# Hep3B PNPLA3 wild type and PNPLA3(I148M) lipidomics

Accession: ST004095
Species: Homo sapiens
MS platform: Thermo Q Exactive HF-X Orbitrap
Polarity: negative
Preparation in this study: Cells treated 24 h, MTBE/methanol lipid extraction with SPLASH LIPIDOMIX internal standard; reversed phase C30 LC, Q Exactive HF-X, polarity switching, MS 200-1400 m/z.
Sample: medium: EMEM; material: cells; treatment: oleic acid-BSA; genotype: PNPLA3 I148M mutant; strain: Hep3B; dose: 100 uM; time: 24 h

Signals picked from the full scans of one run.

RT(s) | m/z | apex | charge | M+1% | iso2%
426 | 821.6600 | 3.8e4 | - | - | -
427 | 815.4877 | 6.8e4 | 1 | 67 | -
427 | 227.9816 | 3.8e4 | - | - | -
427 | 550.8641 | 3.8e4 | - | - | -
427 | 1045.0658 | 3.7e4 | - | - | -
428 | 839.6189 | 2.5e5 | 1 | 61 | -
428 | 735.5820 | 2.2e5 | 1 | 54 | 40
428 | 232.9864 | 1.7e5 | - | - | -
428 | 446.9056 | 1.0e5 | - | - | -
428 | 409.3111 | 6.8e4 | - | - | -
428 | 207.0884 | 6.0e4 | - | - | -
428 | 473.2823 | 5.6e4 | - | - | -
428 | 857.5993 | 4.9e4 | - | - | -
428 | 1043.0511 | 3.7e4 | - | - | -
428 | 481.3325 | 3.7e4 | - | - | -
428 | 440.8887 | 3.6e4 | - | - | -
429 | 309.2799 | 2.1e5 | 1 | 23 | -
429 | 742.6323 | 1.8e5 | 1 | 53 | 21
429 | 811.5825 | 1.7e5 | 1 | 52 | -
429 | 841.6282 | 1.6e5 | 1 | 44 | 13
429 | 520.9101 | 1.3e5 | - | - | -
429 | 283.2643 | 1.2e5 | - | - | -
429 | 316.9477 | 1.2e5 | - | - | -
429 | 368.9614 | 1.0e5 | - | - | -
429 | 294.9501 | 9.9e4 | - | - | -
429 | 715.6133 | 8.5e4 | 1 | 45 | -
429 | 383.1896 | 8.5e4 | 1 | 22 | -
429 | 743.5950 | 6.7e4 | - | - | -
429 | 789.5293 | 6.6e4 | 1 | 61 | -
429 | 409.2053 | 6.5e4 | - | - | -
429 | 264.9344 | 6.4e4 | - | - | -
429 | 214.5046 | 6.2e4 | - | - | -
429 | 274.9769 | 5.2e4 | - | - | -
429 | 588.8979 | 4.8e4 | - | - | -
429 | 425.2002 | 4.6e4 | - | - | -
429 | 250.9646 | 4.5e4 | - | - | -
429 | 624.8683 | 4.1e4 | - | - | -
429 | 288.9368 | 3.8e4 | - | - | -
429 | 355.2857 | 3.6e4 | - | - | -
430 | 399.1845 | 6.1e4 | - | - | -
430 | 582.8806 | 6.0e4 | - | - | -
430 | 300.9754 | 4.5e4 | - | - | -
431 | 452.9229 | 6.8e4 | - | - | -
437 | 593.4059 | 6.6e4 | 1 | 39 | -
443 | 691.5035 | 4.6e4 | - | - | -
445 | 765.4723 | 3.8e4 | 1 | 53 | -
446 | 773.6419 | 4.4e4 | 1 | 59 | -
448 | 212.9645 | 4.9e4 | - | - | -
449 | 329.0326 | 1.7e5 | - | - | -
449 | 841.6277 | 8.2e4 | 1 | 55 | -
449 | 795.6352 | 6.6e4 | - | - | -
449 | 299.9190 | 6.3e4 | - | - | -
449 | 295.2278 | 3.8e4 | - | - | -
450 | 815.6045 | 2.4e5 | 1 | 22 | -
450 | 933.4906 | 1.6e5 | 1 | 60 | 22
450 | 368.9614 | 7.8e4 | - | - | -
450 | 1001.4771 | 7.2e4 | 1 | 78 | -
450 | 214.5027 | 6.9e4 | - | - | -
450 | 1137.4513 | 4.0e4 | - | - | -
451 | 1069.4647 | 4.0e4 | - | - | -
453 | 650.4405 | 6.0e4 | 1 | 43 | -
456 | 562.3879 | 2.0e5 | 1 | 28 | -
456 | 717.5194 | 1.2e5 | 1 | 45 | -
459 | 818.5555 | 5.8e4 | 1 | 57 | -
465 | 536.3722 | 1.7e5 | 1 | 31 | -
477 | 843.5184 | 1.3e5 | 1 | 58 | -
480 | 767.4881 | 3.6e4 | 1 | 56 | -
485 | 776.4993 | 1.4e5 | 1 | 44 | 18
486 | 232.9307 | 3.7e4 | - | - | -
488 | 705.5192 | 9.8e4 | 1 | 46 | 11
489 | 743.4880 | 6.9e4 | - | - | -
494 | 829.4877 | 4.6e4 | - | - | -
494 | 837.5293 | 4.3e4 | 1 | 61 | -
495 | 805.5031 | 1.7e5 | 1 | 44 | 13
497 | 843.5187 | 3.0e5 | 1 | 49 | 19
497 | 842.5556 | 6.0e4 | 1 | 49 | -
498 | 249.9779 | 2.5e5 | - | - | -
498 | 868.5708 | 4.1e4 | - | - | -
498 | 766.5240 | 4.1e4 | 1 | 57 | -
503 | 735.5308 | 4.6e4 | 1 | 50 | -
504 | 820.5712 | 8.7e4 | 1 | 52 | -
504 | 690.4510 | 6.2e4 | 1 | 66 | 29
505 | 381.3375 | 2.5e5 | 1 | 26 | -
505 | 792.5402 | 4.6e4 | - | - | -
505 | 1082.6481 | 3.8e4 | 1 | 72 | -
505 | 862.5848 | 3.8e4 | 1 | 47 | -
505 | 763.5613 | 1.5e5 | 1 | 42 | 16
506 | 1269.7320 | 1.3e5 | 1 | 66 | 31
508 | 818.5555 | 4.4e4 | - | - | -
509 | 780.5181 | 4.8e4 | 1 | 53 | -
511 | 520.3771 | 1.5e5 | 1 | 25 | -
511 | 731.5351 | 8.7e4 | - | - | -
512 | 769.5040 | 2.4e5 | 1 | 51 | 15
512 | 855.5034 | 1.6e5 | 1 | 57 | 19
512 | 831.5174 | 3.6e4 | 1 | 50 | -
513 | 1040.6382 | 2.4e5 | 1 | 58 | 22
513 | 920.5960 | 7.1e4 | 1 | 51 | -
514 | 355.3220 | 4.5e4 | - | - | -
517 | 761.5457 | 2.1e5 | 1 | 44 | -
519 | 805.4879 | 1.4e5 | 1 | 52 | -
